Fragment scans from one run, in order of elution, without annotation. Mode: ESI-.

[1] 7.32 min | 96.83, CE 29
> 96.75 = 100
> 52.71 = 3

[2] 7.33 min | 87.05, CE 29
> 86.76 = 100
> 86.06 = 12

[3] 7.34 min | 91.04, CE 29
> 90.72 = 100
> 88.82 = 1
> 70.82 = 2

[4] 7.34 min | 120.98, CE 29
> 120.79 = 100
> 102.76 = 3
> 92.89 = 9
> 77.88 = 1
> 76.89 = 1
> 60.91 = 1

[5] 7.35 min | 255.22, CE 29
> 255.18 = 100
> 246.33 = 12
> 242.74 = 31
> 241.92 = 15
> 240.80 = 3
> 238.21 = 12
> 237.11 = 43
> 236.17 = 6
> 234.54 = 1
> 233.19 = 2
> 227.23 = 2
> 210.82 = 12
> 209.85 = 6
> 208.18 = 1
> 201.93 = 1
> 195.28 = 2
> 193.82 = 3
> 167.09 = 2
> 162.28 = 1
> 154.90 = 5
> 140.97 = 10
> 98.76 = 1
> 96.69 = 3
> 92.88 = 4

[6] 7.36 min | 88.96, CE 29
> 88.71 = 100
> 87.68 = 7

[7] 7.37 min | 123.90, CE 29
> 123.93 = 25
> 105.91 = 1
> 104.94 = 9
> 103.92 = 3
> 92.84 = 2
> 91.66 = 1
> 79.72 = 76
> 78.61 = 4
> 61.74 = 100

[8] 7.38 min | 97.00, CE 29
> 96.75 = 100
> 52.73 = 3

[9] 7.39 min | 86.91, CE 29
> 86.74 = 100
> 85.91 = 9

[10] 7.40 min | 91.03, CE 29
> 90.76 = 100
> 88.77 = 1
> 71.89 = 1

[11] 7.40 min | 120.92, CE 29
> 120.82 = 100
> 102.84 = 3
> 100.82 = 1
> 92.90 = 6
> 64.91 = 1
> 61.91 = 1

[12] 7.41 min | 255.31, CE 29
> 255.26 = 100
> 246.53 = 8
> 243.51 = 2
> 242.38 = 21
> 238.17 = 10
> 237.12 = 20
> 236.04 = 7
> 234.06 = 10
> 231.91 = 3
> 227.18 = 5
> 222.20 = 2
> 211.06 = 17
> 208.07 = 1
> 197.12 = 2
> 193.10 = 15
> 192.25 = 2
> 185.30 = 1
> 155.04 = 1
> 127.03 = 3
> 124.79 = 5
> 97.05 = 2

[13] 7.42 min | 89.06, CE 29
> 88.75 = 100
> 70.94 = 1

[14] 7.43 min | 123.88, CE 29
> 123.84 = 32
> 105.77 = 4
> 104.87 = 6
> 103.86 = 5
> 94.82 = 2
> 91.66 = 3
> 85.82 = 1
> 79.86 = 50
> 79.23 = 29
> 61.75 = 100

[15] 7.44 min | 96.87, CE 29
> 96.83 = 100
> 52.79 = 4
> 52.01 = 1

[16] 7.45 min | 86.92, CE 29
> 86.95 = 100
> 86.30 = 30

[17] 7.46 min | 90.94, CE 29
> 90.75 = 100
> 88.80 = 1

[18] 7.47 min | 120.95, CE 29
> 120.77 = 100
> 103.88 = 1
> 102.66 = 2
> 100.81 = 2
> 92.96 = 8
> 91.90 = 2
> 76.98 = 1
> 75.97 = 1
> 73.03 = 1
> 60.79 = 1

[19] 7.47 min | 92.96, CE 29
> 92.78 = 100
> 73.79 = 1
> 71.89 = 1

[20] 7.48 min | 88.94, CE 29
> 88.83 = 100
> 87.99 = 10

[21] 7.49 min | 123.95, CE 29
> 123.90 = 37
> 104.72 = 7
> 103.74 = 3
> 102.90 = 1
> 94.84 = 1
> 91.79 = 2
> 79.85 = 70
> 79.24 = 31
> 78.50 = 2
> 61.72 = 100
> 59.95 = 3

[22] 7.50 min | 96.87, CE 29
> 96.66 = 100
> 93.04 = 1
> 63.92 = 1
> 52.74 = 3

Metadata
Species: Nicotiana tabacum
Material: leaf
Method: LC-MS negative ion mode, Thermo LTQ
Strain: White Burley
Project: M-CMV infected Nicotiana tabacum
